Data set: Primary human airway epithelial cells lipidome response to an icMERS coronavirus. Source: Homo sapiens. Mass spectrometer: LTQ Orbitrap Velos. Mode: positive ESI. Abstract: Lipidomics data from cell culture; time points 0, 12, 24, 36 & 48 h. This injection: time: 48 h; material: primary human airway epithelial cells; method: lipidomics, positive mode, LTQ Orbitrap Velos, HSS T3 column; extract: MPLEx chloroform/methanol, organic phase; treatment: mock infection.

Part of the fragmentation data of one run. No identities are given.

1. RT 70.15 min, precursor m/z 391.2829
above 70% of base peak:
148.999, 279.100
30-70%:
113.091
10-30%:
71.086, 166.990, 261.028
below 10%:
373.279

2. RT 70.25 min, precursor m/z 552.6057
above 70% of base peak:
534.764
10-30%:
535.732

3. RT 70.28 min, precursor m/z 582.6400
above 70% of base peak:
563.879
below 10%:
564.858

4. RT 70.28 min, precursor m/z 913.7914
above 70% of base peak:
896.018
30-70%:
853.985, 895.057, 896.912
10-30%:
594.705, 829.002, 834.753, 850.711, 866.845, 880.851
below 10%:
565.719, 596.434, 615.668, 630.827, 836.742, 856.083, 857.885, 878.139

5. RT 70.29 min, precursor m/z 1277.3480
above 70% of base peak:
355.160, 429.103, 503.165
30-70%:
281.055, 282.166, 341.081, 356.195, 357.164, 430.211, 431.210, 505.208
10-30%:
267.107, 327.050, 342.155, 343.133, 415.208, 504.282, 1245.602

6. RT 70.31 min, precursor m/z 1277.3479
above 70% of base peak:
355.163, 429.165
30-70%:
281.078, 341.117, 356.124, 430.129, 503.189, 504.259
10-30%:
282.129, 325.161, 327.085, 342.094, 577.127, 578.268, 1244.100
below 10%:
265.145, 267.104, 415.190

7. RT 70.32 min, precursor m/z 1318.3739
above 70% of base peak:
1259.327
30-70%:
545.755, 592.043, 707.984, 714.855, 733.760, 984.983, 1022.900, 1035.530, 1267.494, 1283.640, 1301.386, 1302.323
10-30%:
362.414, 899.071, 1073.200, 1161.245, 1244.655

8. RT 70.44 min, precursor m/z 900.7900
above 70% of base peak:
883.928
30-70%:
601.669, 602.678, 603.642
10-30%:
600.684, 629.669, 865.931, 883.160
below 10%:
574.669, 575.645, 576.630, 577.623, 599.638, 604.665, 605.640, 627.663, 628.660, 884.655

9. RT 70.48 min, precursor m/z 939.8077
above 70% of base peak:
854.799, 922.117
30-70%:
880.008, 921.456, 923.021
10-30%:
666.809, 850.212, 852.294, 881.066, 882.067, 894.086, 904.011
below 10%:
655.846, 686.878, 824.002, 879.194, 896.264, 908.056

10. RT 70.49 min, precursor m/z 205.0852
above 70% of base peak:
148.989
30-70%:
163.120, 187.137
10-30%:
145.190, 162.174, 164.114, 188.124
below 10%:
81.110, 105.106, 107.117, 109.115, 117.027, 131.112, 137.064, 144.024, 158.149, 159.201, 161.114

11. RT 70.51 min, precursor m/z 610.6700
above 70% of base peak:
591.962
below 10%:
592.929

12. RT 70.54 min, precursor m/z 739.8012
above 70% of base peak:
608.669
10-30%:
132.138, 296.331, 352.393
below 10%:
590.659, 609.674

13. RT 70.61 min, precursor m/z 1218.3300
above 70% of base peak:
609.673
30-70%:
608.669, 610.676
below 10%:
296.330, 591.663

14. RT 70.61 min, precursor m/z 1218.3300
above 70% of base peak:
609.856
30-70%:
608.959, 610.749

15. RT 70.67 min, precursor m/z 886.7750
above 70% of base peak:
587.667, 589.664, 601.668, 869.944
10-30%:
561.632, 575.633, 615.663, 851.917
below 10%:
563.658, 573.625, 577.736, 602.400, 603.645, 613.652, 629.699, 801.852, 828.846, 869.260

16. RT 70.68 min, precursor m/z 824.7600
above 70% of base peak:
524.637, 525.598, 550.641, 551.616, 578.679, 579.624
30-70%:
523.690, 807.909
10-30%:
549.656, 552.628, 553.620, 577.694
below 10%:
526.267, 580.235, 807.254

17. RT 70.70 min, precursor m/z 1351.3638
above 70% of base peak:
355.207, 429.158
30-70%:
281.109, 341.017, 356.132, 357.164, 430.084, 431.249, 503.222
10-30%:
325.092, 327.114, 342.057, 343.061, 416.181, 504.278, 505.219, 1318.910, 1319.553

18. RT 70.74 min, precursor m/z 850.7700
above 70% of base peak:
550.631, 551.622
30-70%:
549.633, 577.670, 578.665, 579.658, 605.659, 833.933
10-30%:
576.661, 604.689
below 10%:
552.315, 575.658, 603.685, 832.957

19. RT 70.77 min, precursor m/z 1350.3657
above 70% of base peak:
355.079, 429.131
30-70%:
340.951, 430.108, 503.182, 504.248
10-30%:
281.097, 324.997, 326.029, 342.013, 356.097, 1095.245, 1318.072, 1342.901
below 10%:
327.976, 577.539, 784.799, 1318.713

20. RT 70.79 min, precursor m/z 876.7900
above 70% of base peak:
576.667, 577.620
30-70%:
575.700, 604.664, 605.638, 859.904
10-30%:
603.698
below 10%:
578.670, 606.292, 841.964, 858.908

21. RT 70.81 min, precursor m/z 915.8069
above 70% of base peak:
898.958
30-70%:
898.042
10-30%:
577.730, 615.761, 629.966, 830.981, 856.124, 859.590, 897.135
below 10%:
590.639, 591.734, 603.699, 614.587, 617.818, 618.670, 633.756, 880.275, 881.001

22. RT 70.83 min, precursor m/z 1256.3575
above 70% of base peak:
669.806, 1256.339
30-70%:
648.844, 652.805, 653.757, 1238.452
10-30%:
608.805, 669.069, 670.837, 671.878, 679.811, 680.828, 681.726, 695.659, 697.787, 706.892, 918.033, 1196.570

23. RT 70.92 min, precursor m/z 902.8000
above 70% of base peak:
602.666, 603.648, 885.940
30-70%:
604.652, 605.652
10-30%:
576.628, 577.675, 601.701, 630.675, 631.660, 867.961, 884.937
below 10%:
575.631, 578.655, 579.624, 629.668, 866.974, 886.655

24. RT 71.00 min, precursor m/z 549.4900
above 70% of base peak:
313.297
10-30%:
237.216, 239.203, 265.268
below 10%:
121.055, 123.096, 135.066, 137.102, 149.103, 211.222, 219.216, 247.199, 285.271, 293.243, 311.306, 321.326, 531.573, 532.755

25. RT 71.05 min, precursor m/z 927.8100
above 70% of base peak:
910.987
30-70%:
627.729, 628.687, 630.680
10-30%:
601.681, 602.703, 603.732, 604.695, 629.681, 892.954, 910.260
below 10%:
575.652, 576.655, 605.679, 606.714, 655.720, 656.710, 891.965

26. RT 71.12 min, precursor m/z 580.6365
above 70% of base peak:
562.803
30-70%:
563.805

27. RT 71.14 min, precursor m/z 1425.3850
above 70% of base peak:
429.243
30-70%:
341.130, 355.141, 356.200, 430.217, 431.298
10-30%:
325.091, 342.164, 357.200, 369.270, 503.136, 504.148, 505.302, 849.652, 851.735, 1392.792, 1393.563
below 10%:
343.078

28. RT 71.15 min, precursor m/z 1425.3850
above 70% of base peak:
355.208, 429.148
30-70%:
341.086, 356.187, 430.153, 503.239
10-30%:
295.062, 325.053, 504.208, 819.935, 849.596, 850.704, 1407.796
below 10%:
415.310, 851.669, 877.824, 1168.919, 1323.668

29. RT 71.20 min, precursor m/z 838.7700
above 70% of base peak:
564.646, 565.618
30-70%:
538.625, 539.615, 552.649, 553.606, 578.609, 579.631
10-30%:
537.625, 550.610, 551.651, 563.673, 566.605, 567.616, 592.677, 593.657, 791.708, 821.889

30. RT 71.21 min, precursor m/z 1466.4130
above 70% of base peak:
865.046, 1449.094, 1449.925
30-70%:
605.344, 810.908, 863.725, 1139.467, 1227.304, 1275.552, 1304.363, 1440.967
10-30%:
458.653, 710.011, 863.103, 905.836, 908.036, 1419.153, 1420.397

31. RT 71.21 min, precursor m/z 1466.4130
above 70% of base peak:
864.835, 905.809, 1449.041
30-70%:
740.031, 755.780, 827.853, 838.101, 839.887, 853.865, 856.056, 863.862, 873.721, 878.938, 879.853, 932.337, 1296.107, 1336.232, 1448.313

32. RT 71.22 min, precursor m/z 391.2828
above 70% of base peak:
148.984, 279.122
30-70%:
113.083
10-30%:
71.097, 166.987, 261.049
below 10%:
373.414

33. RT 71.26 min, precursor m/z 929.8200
above 70% of base peak:
912.950
10-30%:
603.680, 604.650, 605.668, 606.684, 628.662, 629.669, 630.665, 631.689, 894.996, 912.025
below 10%:
577.656, 602.653, 627.612, 632.679, 656.685, 657.718, 658.702

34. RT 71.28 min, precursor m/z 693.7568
above 70% of base peak:
676.783
30-70%:
674.965, 675.798
10-30%:
300.327, 356.429, 357.417, 658.818
below 10%:
141.162, 328.401, 353.411, 578.566, 608.778, 633.778, 635.634, 637.881, 647.283, 657.982, 681.609

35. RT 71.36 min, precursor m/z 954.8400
above 70% of base peak:
937.955
30-70%:
936.980
10-30%:
654.675, 655.698, 656.730
below 10%:
602.653, 603.659, 604.651, 605.644, 627.682, 628.687, 629.672, 630.674, 631.684, 653.795, 657.703, 919.971, 938.868

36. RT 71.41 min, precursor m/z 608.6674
above 70% of base peak:
590.815
30-70%:
591.798

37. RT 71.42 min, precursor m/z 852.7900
above 70% of base peak:
578.687, 579.609
30-70%:
552.694, 553.630
10-30%:
551.693, 577.705, 835.939
below 10%:
524.606, 550.691, 554.289, 580.384, 606.676, 607.688, 835.039

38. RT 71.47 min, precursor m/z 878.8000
above 70% of base peak:
578.672, 579.651
30-70%:
604.692, 605.662
10-30%:
577.715, 861.969
below 10%:
580.450, 603.672, 606.608, 607.680, 861.177

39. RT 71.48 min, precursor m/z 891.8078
above 70% of base peak:
874.999
30-70%:
577.795, 591.575, 592.773, 603.767, 605.632, 606.665, 873.947
10-30%:
553.646, 566.638, 577.040, 590.608, 593.678, 604.617, 609.650, 617.803, 618.773, 620.660

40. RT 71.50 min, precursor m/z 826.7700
above 70% of base peak:
552.643, 553.591
10-30%:
551.667
below 10%:
523.586, 524.593, 525.597, 554.463, 580.662, 581.657

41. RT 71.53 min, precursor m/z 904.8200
above 70% of base peak:
604.664, 605.602
10-30%:
603.659, 887.947
below 10%:
606.351, 887.049

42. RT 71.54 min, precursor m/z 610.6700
above 70% of base peak:
591.924
10-30%:
592.873

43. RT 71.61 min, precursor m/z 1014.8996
above 70% of base peak:
997.292
30-70%:
969.140, 979.975, 998.299
10-30%:
467.667, 475.790, 519.164, 603.767, 758.680, 791.723, 854.839, 883.149, 938.106, 954.860, 957.209, 973.073, 981.142, 996.645

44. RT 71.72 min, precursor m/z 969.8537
above 70% of base peak:
952.098
30-70%:
951.132, 952.996
10-30%:
884.970, 910.048, 934.147
below 10%:
630.665, 631.684, 643.831, 650.833, 668.758, 670.738, 687.815, 688.741, 909.180, 911.962, 913.598, 935.000

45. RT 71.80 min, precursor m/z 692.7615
above 70% of base peak:
675.841
10-30%:
370.443, 674.958
below 10%:
169.213, 313.363, 340.408, 356.419, 632.711, 673.718

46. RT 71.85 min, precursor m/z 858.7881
above 70% of base peak:
95.085, 109.101, 840.895
30-70%:
97.101, 103.120, 106.899, 111.117, 123.117, 141.996, 151.148, 184.074, 203.842, 222.911, 466.561, 485.857, 565.467, 571.180, 716.193

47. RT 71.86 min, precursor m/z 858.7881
above 70% of base peak:
575.629
30-70%:
841.015
10-30%:
589.768, 601.662, 841.954
below 10%:
266.239, 535.635, 563.654, 574.859, 576.552, 587.750, 602.618, 603.699, 673.821, 799.063, 823.061, 828.915, 840.112

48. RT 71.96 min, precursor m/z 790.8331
above 70% of base peak:
755.966
30-70%:
773.980
10-30%:
605.661, 737.921, 773.013
below 10%:
717.050, 755.310, 757.070, 771.998

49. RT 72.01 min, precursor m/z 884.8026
above 70% of base peak:
601.634
30-70%:
627.670, 867.933
10-30%:
563.639, 600.757, 602.520, 603.757, 867.018
below 10%:
561.623, 599.683, 615.757, 626.680, 628.761, 629.690, 825.041, 827.952, 828.984, 866.010

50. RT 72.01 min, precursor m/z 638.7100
above 70% of base peak:
638.708
30-70%:
325.366, 353.397, 619.695
10-30%:
324.362, 352.394, 620.698
below 10%:
296.331, 297.334, 326.369, 328.357, 329.361, 339.382, 354.400, 356.389, 357.392, 380.425, 381.429

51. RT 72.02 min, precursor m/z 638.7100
above 70% of base peak:
619.992
below 10%:
620.923

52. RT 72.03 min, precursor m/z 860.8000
above 70% of base peak:
843.048, 843.906
30-70%:
561.589, 589.639, 603.681
10-30%:
267.276, 563.488, 575.667, 577.647, 578.641, 587.677, 594.864, 602.648, 604.624, 842.025
below 10%:
538.601, 801.075, 825.793

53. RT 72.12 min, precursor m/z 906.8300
above 70% of base peak:
605.703, 606.694, 607.648
30-70%:
578.641, 579.641, 604.695, 889.966
10-30%:
577.677, 603.706, 632.685, 633.680
below 10%:
608.304, 631.692, 889.110

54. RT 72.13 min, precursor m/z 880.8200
above 70% of base peak:
578.699, 579.689, 580.687, 606.697, 607.686
30-70%:
581.665
10-30%:
552.655, 553.662, 577.693, 605.714, 863.961
below 10%:
551.670, 608.741, 635.798, 863.075

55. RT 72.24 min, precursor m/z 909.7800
above 70% of base peak:
627.690
30-70%:
625.707
10-30%:
599.662, 605.714, 653.691
below 10%:
601.671, 603.732, 606.734, 607.744, 608.731, 609.777, 626.760, 628.670, 631.781, 892.109

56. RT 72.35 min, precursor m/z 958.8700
above 70% of base peak:
942.004
30-70%:
631.718, 632.707, 658.731, 659.720, 941.002
10-30%:
603.668, 604.671, 605.670, 630.693, 633.690, 656.756, 657.736, 660.745, 924.086
below 10%:
602.678, 629.751, 661.715

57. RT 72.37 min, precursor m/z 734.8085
above 70% of base peak:
717.895
10-30%:
717.035
below 10%:
184.124, 370.409, 716.001

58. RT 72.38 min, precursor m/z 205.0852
above 70% of base peak:
149.043
30-70%:
163.050, 187.143
10-30%:
104.124, 148.152, 158.205
below 10%:
95.043, 107.135, 113.108, 135.015, 135.937, 164.100, 169.024, 177.206, 185.985

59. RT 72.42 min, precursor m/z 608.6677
above 70% of base peak:
590.840
30-70%:
591.845
10-30%:
296.379, 352.494

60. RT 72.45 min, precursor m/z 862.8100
above 70% of base peak:
563.612
30-70%:
577.631, 589.684, 845.033, 845.886
10-30%:
575.712, 578.596, 579.649, 591.658, 594.778, 603.759, 604.629, 605.663, 816.135, 844.331
below 10%:
538.614, 549.675, 800.096

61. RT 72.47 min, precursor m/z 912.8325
above 70% of base peak:
895.999
30-70%:
629.707
10-30%:
561.676, 589.750, 615.758, 627.675, 628.711, 894.152, 895.125
below 10%:
563.736, 603.689, 613.713, 626.707, 630.760, 653.813, 655.696, 853.077, 855.110

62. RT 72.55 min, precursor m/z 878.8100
above 70% of base peak:
577.680, 579.651, 605.672
30-70%:
578.682
10-30%:
551.650, 604.700, 861.970
below 10%:
576.839, 580.616, 603.643, 606.687, 607.698, 633.721, 861.128

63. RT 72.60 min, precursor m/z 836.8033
above 70% of base peak:
563.690, 819.007
30-70%:
537.654, 577.675, 819.900
10-30%:
551.640, 565.776, 591.748, 777.783, 802.019
below 10%:
535.587, 550.565, 552.679, 562.647, 750.874, 768.016, 778.633, 800.910

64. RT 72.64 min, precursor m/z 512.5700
above 70% of base peak:
357.391, 358.394
10-30%:
356.388
below 10%:
339.381, 340.384

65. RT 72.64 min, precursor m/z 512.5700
above 70% of base peak:
358.443
below 10%:
359.109

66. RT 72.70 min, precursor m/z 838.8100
above 70% of base peak:
565.609
30-70%:
537.577, 551.543, 791.652
10-30%:
579.584, 593.636, 761.698, 820.973, 821.839
below 10%:
184.063, 523.680, 538.689, 552.378, 778.472, 779.696, 780.760, 792.338, 803.451

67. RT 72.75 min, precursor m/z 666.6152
above 70% of base peak:
352.393, 520.578, 647.722
30-70%:
311.294, 353.396, 356.386, 576.641, 578.620
10-30%:
128.127, 162.045, 184.178, 194.945, 247.093, 272.294, 406.775, 438.024, 560.621, 575.744

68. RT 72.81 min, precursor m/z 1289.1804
above 70% of base peak:
1272.351
10-30%:
474.365, 587.810, 588.676, 681.771, 702.801, 740.910, 817.203, 1142.463, 1202.602, 1230.453, 1247.822, 1258.413, 1273.145
below 10%:
1046.993, 1133.865, 1242.959, 1273.794

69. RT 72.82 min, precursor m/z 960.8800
above 70% of base peak:
660.753, 661.730, 944.024
30-70%:
604.682, 605.668, 632.718, 659.795
10-30%:
576.619, 603.672, 631.728, 633.733, 658.750, 688.807, 689.778, 925.978, 943.159
below 10%:
577.664, 687.773

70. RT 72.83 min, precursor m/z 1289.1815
above 70% of base peak:
680.897, 1271.508
30-70%:
580.743, 587.716, 655.893, 678.766, 702.812, 739.918, 740.775, 925.167, 934.820, 1042.892, 1158.833, 1218.266, 1229.448, 1230.465, 1247.956, 1272.628

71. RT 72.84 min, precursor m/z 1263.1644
above 70% of base peak:
1245.525
30-70%:
652.675, 680.750, 702.761, 1233.049
10-30%:
561.643, 650.577, 1008.755, 1011.432, 1077.613, 1177.252, 1203.367, 1221.725, 1227.380, 1233.854, 1244.767
below 10%:
658.625, 676.812

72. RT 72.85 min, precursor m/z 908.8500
above 70% of base peak:
606.693, 607.665
30-70%:
608.670, 609.671
10-30%:
578.648, 579.653, 580.690, 581.664, 605.727, 634.703, 635.690, 891.970
below 10%:
552.652, 553.627, 625.646, 633.702, 663.726, 792.064

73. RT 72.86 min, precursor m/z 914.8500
above 70% of base peak:
897.987
30-70%:
563.645, 897.188
10-30%:
615.670, 628.629, 629.674, 630.680, 657.700, 896.121
below 10%:
589.632, 591.689, 627.700, 631.709, 641.678, 655.771, 656.771, 858.085, 898.667

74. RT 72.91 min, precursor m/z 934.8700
above 70% of base peak:
632.696, 633.683, 634.712, 635.693
30-70%:
606.665, 607.670, 661.698, 918.016
10-30%:
578.643, 579.646, 604.675, 605.664, 608.685, 609.664, 631.708, 660.714, 662.714, 663.719
